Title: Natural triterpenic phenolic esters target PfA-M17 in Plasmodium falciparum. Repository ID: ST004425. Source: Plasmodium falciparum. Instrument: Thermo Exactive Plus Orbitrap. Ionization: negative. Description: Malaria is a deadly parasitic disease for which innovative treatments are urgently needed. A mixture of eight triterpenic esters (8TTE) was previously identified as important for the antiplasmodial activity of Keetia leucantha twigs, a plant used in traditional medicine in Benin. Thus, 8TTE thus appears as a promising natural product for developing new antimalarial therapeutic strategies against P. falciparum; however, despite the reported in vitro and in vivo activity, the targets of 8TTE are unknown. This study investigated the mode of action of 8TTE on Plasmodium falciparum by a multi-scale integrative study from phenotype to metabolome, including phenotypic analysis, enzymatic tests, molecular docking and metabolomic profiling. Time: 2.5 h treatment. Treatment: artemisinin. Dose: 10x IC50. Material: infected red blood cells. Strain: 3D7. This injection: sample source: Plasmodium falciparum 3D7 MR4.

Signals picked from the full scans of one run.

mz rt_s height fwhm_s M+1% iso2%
279.207 1151 1.1e6 7 - -
580.395 1151 1.1e6 4 30 -
540.401 1151 1.1e6 5 29 -
327.181 1151 9.7e5 6 - -
538.385 1151 9.3e5 10 32 -
550.385 1151 7.7e5 6 39 -
346.203 1151 6.8e5 4 - -
606.447 1151 5.7e5 4 - -
598.442 1151 5.0e5 16 - -
355.223 1151 2.5e6 12 22 -
373.233 1151 2.1e6 6 18 -
280.227 1151 7.2e5 4 - -
351.264 1152 2.1e6 6 23 -
318.227 1153 3.0e6 6 16 -
612.421 1153 2.3e6 7 33 -
387.241 1153 1.9e6 6 23 34
331.179 1153 1.7e6 10 - -
380.207 1153 1.7e6 5 22 -
610.405 1153 1.6e6 5 35 -
358.242 1153 1.0e6 11 - -
664.453 1153 8.9e5 7 38 -
551.369 1153 8.2e5 7 - -
258.207 1153 6.1e5 7 - -
614.437 1153 5.2e5 4 - -
342.209 1153 5.1e5 5 - -
613.405 1153 3.2e6 5 32 -
592.395 1153 3.2e6 3 36 -
315.192 1153 2.2e6 4 14 -
594.411 1153 2.0e6 4 33 -
648.458 1153 1.9e6 4 36 -
366.227 1153 1.4e6 10 24 -
577.385 1153 1.4e6 5 30 -
252.196 1153 1.0e6 12 - -
552.401 1153 9.5e5 8 31 -
555.400 1153 7.5e5 7 - -
629.509 1153 5.6e5 4 - -
523.338 1154 9.7e5 4 - -
596.427 1154 3.8e6 6 38 -
606.411 1154 2.0e6 4 37 -
402.210 1154 1.9e6 5 - -
609.374 1154 1.9e6 4 35 -
583.395 1154 1.1e6 6 - -
611.390 1154 9.3e5 5 37 -
624.421 1154 8.6e5 5 - -
307.238 1154 5.5e5 5 - -
647.426 1154 5.4e5 3 - -
255.171 1154 5.2e5 7 - -
358.203 1155 4.1e6 4 20 -
309.218 1155 3.6e6 7 17 -
580.432 1155 3.2e6 3 38 -
278.175 1155 2.6e6 6 17 -
610.442 1155 1.7e6 5 33 -
313.249 1155 1.6e6 6 25 -
313.165 1155 1.4e6 6 - -
609.483 1155 1.2e6 4 - -
608.427 1155 1.1e6 6 34 -
622.514 1155 1.0e6 4 44 -
401.214 1155 9.9e5 5 - -
345.194 1155 8.0e5 4 - -
625.587 1155 7.3e5 3 - -
620.426 1155 6.2e5 6 - -
663.469 1155 6.2e5 6 - -
332.163 1155 5.5e5 4 - -
451.317 1155 5.1e5 5 - -
418.243 1155 5.0e5 4 - -
596.536 1155 4.2e6 4 41 -
425.338 1155 3.2e6 5 25 -
371.290 1155 3.2e6 5 23 -
373.311 1155 2.1e6 5 18 79
349.225 1155 2.1e6 3 - -
565.384 1155 1.7e6 9 30 -
607.395 1155 1.5e6 5 35 -
293.175 1155 1.4e6 4 - -
666.468 1155 1.1e6 5 35 -
347.209 1155 1.1e6 4 - -
344.258 1155 1.0e6 5 - -
357.206 1155 1.0e6 4 - -
661.562 1155 9.5e5 3 53 -
317.199 1155 8.8e5 3 - -
333.194 1155 8.3e5 9 - -
331.238 1155 7.2e5 6 - -
612.530 1155 7.1e5 5 - -
650.436 1155 6.6e5 4 - -
623.499 1155 6.4e5 4 - -
351.222 1155 6.1e5 3 - -
626.437 1155 5.9e5 8 - -
336.213 1155 5.8e5 8 - -
427.353 1155 5.8e5 7 - -
610.514 1155 5.1e5 3 - -
418.314 1155 5.1e5 4 - -
336.194 1155 5.0e5 4 - -
384.242 1156 2.9e6 4 21 35
423.322 1156 2.2e6 12 28 -
594.447 1156 1.6e6 4 30 -
304.168 1156 1.4e6 4 - -
251.176 1156 1.2e6 7 - -
581.488 1156 1.2e6 4 39 -
405.251 1156 9.1e5 4 - -
368.207 1156 7.7e5 6 - -
510.390 1156 6.6e5 5 - -
371.245 1156 6.5e5 6 - -
264.160 1156 5.4e5 7 - -
593.489 1156 5.2e5 7 - -
428.312 1156 2.7e6 6 23 -
697.537 1156 1.3e6 3 45 -
702.515 1156 1.1e6 3 44 -
575.416 1156 9.6e5 4 35 -
540.437 1156 7.2e5 3 - -
541.457 1156 5.5e5 6 - -
373.270 1157 5.2e6 17 20 6
429.296 1157 3.4e6 6 23 -
339.228 1157 2.6e6 7 20 -
356.243 1157 2.4e6 13 19 -
320.222 1157 1.8e6 6 24 -
372.219 1157 1.7e6 4 - -
661.453 1157 1.6e6 5 49 -
351.228 1157 9.9e5 12 - -
401.264 1157 8.8e5 10 - -
659.474 1157 8.6e5 4 - -
410.290 1157 7.4e5 5 - -
605.463 1157 7.0e5 3 - -
636.457 1158 5.2e6 4 40 -
329.196 1158 1.5e6 6 - -
631.479 1158 1.5e6 4 36 -
269.175 1158 1.3e6 6 - -
609.410 1158 1.2e6 6 28 -
603.436 1158 1.0e6 4 - -
441.332 1158 1.0e6 18 - -
569.416 1158 1.0e6 4 - -
437.337 1158 8.3e5 12 - -
495.343 1158 8.0e5 8 - -
551.442 1158 7.8e5 4 - -
564.390 1158 5.8e5 6 - -
359.226 1158 5.7e5 22 - -
625.514 1158 3.0e6 4 38 -
567.400 1158 1.9e6 7 31 -
581.416 1158 1.8e6 8 44 -
526.421 1158 1.5e6 5 37 -
511.374 1158 1.4e6 7 32 -
372.238 1158 1.1e6 9 - -
456.296 1158 9.4e5 6 - -
549.390 1158 8.6e5 6 36 -
440.301 1158 6.8e5 6 - -
322.274 1158 5.4e5 6 - -
253.168 1159 8.9e5 5 - -
343.226 1159 7.3e5 4 - -
497.395 1159 5.5e5 8 - -
652.524 1159 5.1e5 4 - -
426.321 1159 4.9e5 6 - -
567.473 1159 1.6e6 6 35 -
400.233 1159 1.4e6 7 22 -
293.223 1159 8.7e5 6 - -
368.291 1159 8.7e5 6 - -
269.186 1160 2.3e6 5 17 -
523.374 1160 1.6e6 6 32 -
442.316 1160 1.3e6 7 25 -
561.389 1160 5.9e5 6 - -
512.358 1160 5.6e5 6 - -
582.447 1160 2.9e6 6 37 -
304.193 1160 2.6e6 5 14 -
559.374 1160 2.4e6 3 35 -
316.248 1160 2.3e6 5 21 -
563.405 1160 1.4e6 8 35 -
567.436 1160 1.3e6 6 27 -
329.208 1160 7.8e5 7 - -
583.468 1160 7.7e5 6 34 -
348.199 1160 7.0e5 4 - -
522.342 1160 6.7e5 3 - -
471.343 1160 6.6e5 6 - -
256.228 1160 6.3e5 5 - -
395.327 1160 6.3e5 7 - -
481.364 1160 6.1e5 4 - -
611.426 1160 5.9e5 7 - -
303.196 1160 5.6e5 4 - -
512.369 1160 5.0e5 3 - -
537.390 1161 2.9e6 6 30 -
583.432 1161 1.3e6 7 25 -
509.394 1161 1.2e6 4 - -
470.395 1161 9.3e5 6 - -
578.416 1161 9.2e5 15 - -
369.311 1161 8.4e5 8 - -
302.233 1161 7.7e5 6 - -
381.239 1161 6.4e5 63 - -
493.364 1161 5.8e5 8 - -
291.171 1161 5.6e5 4 - -
503.369 1161 5.3e5 4 - -
305.163 1161 5.2e5 4 - -
566.415 1161 4.9e5 4 - -
266.212 1161 3.6e6 5 18 -
389.257 1161 1.3e6 5 23 30
543.400 1161 1.1e6 4 - -
350.280 1161 7.4e5 8 - -
413.337 1161 6.3e5 7 - -
254.176 1162 4.5e6 5 16 -
524.406 1162 1.9e6 4 28 -
302.188 1162 1.3e6 4 26 34
520.363 1162 6.8e5 3 - -
267.207 1162 5.7e5 6 - -
317.199 1163 4.6e6 3 17 31
425.265 1163 1.7e6 5 21 -
328.248 1163 1.6e6 5 20 -
351.205 1163 1.0e6 4 - -
388.270 1163 8.9e5 6 - -
553.421 1163 7.9e5 4 - -
538.421 1163 6.3e5 3 - -
369.274 1163 2.2e6 6 24 -
293.186 1163 1.3e6 6 - -
336.194 1163 1.0e6 4 - -
508.374 1163 6.8e5 4 - -
324.194 1163 6.8e5 4 - -
301.205 1163 6.6e5 3 - -
288.217 1164 3.0e6 4 15 -
290.197 1164 2.3e6 21 - -
325.249 1164 2.2e6 4 20 -
439.353 1164 1.2e6 7 27 -
352.212 1164 1.0e6 7 - -
322.202 1164 8.6e5 27 - -
382.223 1164 8.1e5 18 - -
480.343 1164 7.4e5 5 - -
367.223 1164 5.5e5 4 - -
609.519 1164 4.3e6 6 39 -
292.191 1164 9.5e5 6 - -
333.217 1164 9.1e5 5 - -
391.272 1164 8.0e5 5 - -
250.181 1164 6.5e5 7 - -
450.346 1164 5.5e5 9 - -
608.536 1165 3.7e6 4 42 -
415.317 1165 2.5e6 8 26 -
627.530 1165 1.9e6 4 36 -
649.489 1165 1.3e6 4 - -
647.535 1165 1.3e6 4 42 -
576.400 1165 7.9e5 4 - -
656.484 1165 7.3e5 6 - -
592.541 1165 6.2e5 3 - -
720.661 1165 6.0e5 4 - -
474.390 1165 1.3e6 7 - -
716.531 1165 7.6e5 4 43 -
683.494 1165 6.7e5 4 - -
408.309 1165 6.3e5 7 - -
349.212 1165 5.7e5 6 - -
363.228 1166 2.2e6 6 20 -
668.484 1166 1.7e6 4 38 -
723.562 1166 1.2e6 4 48 -
624.530 1166 9.9e5 5 45 -
607.504 1166 6.7e5 6 - -
386.326 1167 3.6e6 4 - -
313.213 1167 3.5e6 8 18 -
373.233 1167 2.0e6 12 18 -
782.635 1167 1.6e6 4 46 -
362.283 1167 1.5e6 6 19 29
694.572 1167 1.4e6 4 48 -
652.490 1167 1.4e6 4 38 -
402.338 1167 1.2e6 4 - -
719.531 1167 1.2e6 4 38 -
611.536 1167 1.1e6 6 39 -
555.473 1167 8.8e5 6 42 -
688.488 1167 8.8e5 4 - -
721.547 1167 8.1e5 5 41 -
610.551 1167 7.7e5 6 - -
537.462 1167 7.0e5 5 - -
664.452 1167 6.9e5 6 - -
623.499 1167 6.9e5 4 - -
707.494 1167 6.2e5 4 - -
553.457 1167 6.1e5 8 - -
583.504 1167 5.8e5 7 - -
452.385 1167 5.2e5 6 - -
667.500 1167 4.6e6 4 40 10
357.275 1167 3.4e6 6 21 -
356.207 1167 3.0e6 6 19 -
320.223 1167 2.7e6 6 21 -
473.283 1167 1.7e6 6 22 -
543.473 1167 1.2e6 4 - -
634.478 1167 1.1e6 6 41 -
665.484 1167 9.4e5 4 41 -
665.521 1167 9.2e5 4 48 -
579.473 1167 8.6e5 4 - -
543.223 1167 7.0e5 5 - -
431.311 1167 6.5e5 19 - -
429.276 1167 6.5e5 5 - -
690.505 1167 6.4e5 5 - -
597.520 1167 6.2e5 6 - -
681.479 1167 5.6e5 5 - -
349.189 1167 5.6e5 8 - -
557.488 1167 5.5e5 5 - -
411.249 1167 5.5e5 24 - -
739.557 1167 5.5e5 5 49 -
294.218 1168 3.8e6 5 18 -
329.243 1168 3.0e6 7 21 -
568.431 1168 1.7e6 3 36 -
527.478 1168 1.7e6 4 36 -
716.484 1168 1.6e6 4 40 -
681.515 1168 1.3e6 5 38 -
403.236 1168 8.7e5 6 - -
663.468 1168 8.3e5 5 - -
472.287 1168 8.2e5 6 - -
269.223 1168 5.1e5 11 - -
260.186 1168 5.0e6 5 14 -
593.525 1168 2.6e6 4 36 -
408.238 1168 2.2e6 5 23 -
336.217 1168 1.4e6 3 29 -
662.582 1168 1.1e6 5 39 -
703.536 1169 1.5e6 4 41 -
295.202 1169 4.4e6 6 16 -
435.285 1169 2.9e6 5 27 -
325.202 1169 2.7e6 10 - -
424.342 1169 9.8e5 7 - -
691.499 1169 5.9e5 6 49 -
650.545 1169 5.4e5 8 - -
359.210 1170 9.8e5 6 - -
526.385 1170 9.8e5 4 - -
384.274 1170 9.6e5 5 - -
354.264 1170 8.6e5 9 - -
263.212 1170 8.3e5 5 - -
355.296 1170 7.2e5 7 - -
373.242 1170 6.9e5 5 - -
262.180 1170 6.5e5 10 - -
364.260 1170 4.9e5 10 - -
636.530 1170 3.7e6 4 39 7
323.233 1170 3.0e6 6 20 -
336.254 1170 7.8e5 5 - -
336.228 1170 5.8e5 4 - -
290.176 1170 5.1e5 4 - -
355.259 1171 2.6e6 15 23 -
280.179 1171 1.5e6 4 - -
634.441 1171 9.6e5 3 - -
417.332 1171 5.9e5 8 - -
451.317 1171 5.5e5 6 - -
469.327 1171 5.3e5 6 - -
609.458 1172 3.1e6 4 33 -
536.369 1172 3.0e6 4 30 -
294.207 1172 2.3e6 8 22 -
620.426 1172 1.7e6 4 43 -
590.416 1172 1.1e6 4 - -
441.405 1172 1.0e6 5 - -
606.411 1172 6.2e5 4 - -
594.410 1172 5.4e5 15 - -
286.202 1172 3.1e6 6 18 -
566.416 1172 3.0e6 4 37 -
409.270 1172 2.2e6 7 24 -
349.249 1172 1.6e6 7 25 -
552.400 1172 7.4e5 4 - -
648.458 1172 7.1e5 14 - -
295.238 1172 5.5e5 6 - -
385.226 1172 5.2e5 9 - -
318.228 1173 2.4e6 6 19 -
360.219 1173 1.9e6 4 - -
316.227 1173 1.3e6 5 - -
644.463 1173 1.1e6 3 36 -
422.290 1173 1.1e6 6 - -
565.421 1173 9.3e5 5 - -
622.441 1173 7.6e5 7 34 -
537.400 1173 6.6e5 3 - -
265.180 1173 6.0e5 8 - -
318.208 1173 5.6e5 5 - -
258.207 1173 5.4e5 6 - -
270.196 1173 5.3e5 5 - -
527.369 1173 5.3e5 7 - -
633.447 1173 3.0e6 4 37 -
661.551 1173 1.5e6 5 43 -
555.400 1173 1.4e6 4 32 -
597.411 1173 1.2e6 4 - -
404.226 1173 1.0e6 5 - -
591.437 1173 9.9e5 6 - -
294.170 1173 9.1e5 6 - -
564.400 1173 5.8e5 4 - -
562.421 1173 5.6e5 6 - -
279.159 1174 4.0e6 4 18 -
265.192 1174 2.1e6 7 15 -
525.390 1174 1.8e6 4 30 -
535.410 1174 1.2e6 4 - -
618.447 1174 9.4e5 4 - -
592.431 1174 8.8e5 6 34 -
649.442 1174 6.1e5 6 - -
527.405 1174 5.8e5 4 - -
403.229 1174 5.1e5 5 - -
747.562 1174 4.9e5 3 - -
385.306 1174 4.3e6 5 23 -
350.233 1174 4.1e6 6 25 -
567.400 1174 3.9e6 4 34 -
619.431 1174 2.5e6 4 37 -
370.214 1174 2.5e6 6 27 37
579.401 1174 1.5e6 7 34 -
569.416 1174 1.5e6 6 31 -
604.468 1174 1.2e6 6 37 -
598.442 1174 1.2e6 7 38 -
330.208 1174 1.1e6 4 - -
620.463 1174 8.6e5 5 39 -
553.421 1174 8.3e5 6 - -
470.395 1174 6.2e5 7 - -
606.447 1174 6.2e5 6 - -
552.437 1174 6.0e5 4 - -
608.462 1174 6.0e5 6 - -
582.411 1174 5.4e5 4 - -
494.395 1174 5.2e5 4 - -
568.432 1175 4.1e6 5 33 -
300.236 1175 3.0e6 22 - -
374.215 1175 1.9e6 4 - -
285.125 1175 1.5e6 4 - -
386.210 1175 1.3e6 4 - -
410.254 1175 1.2e6 9 - -
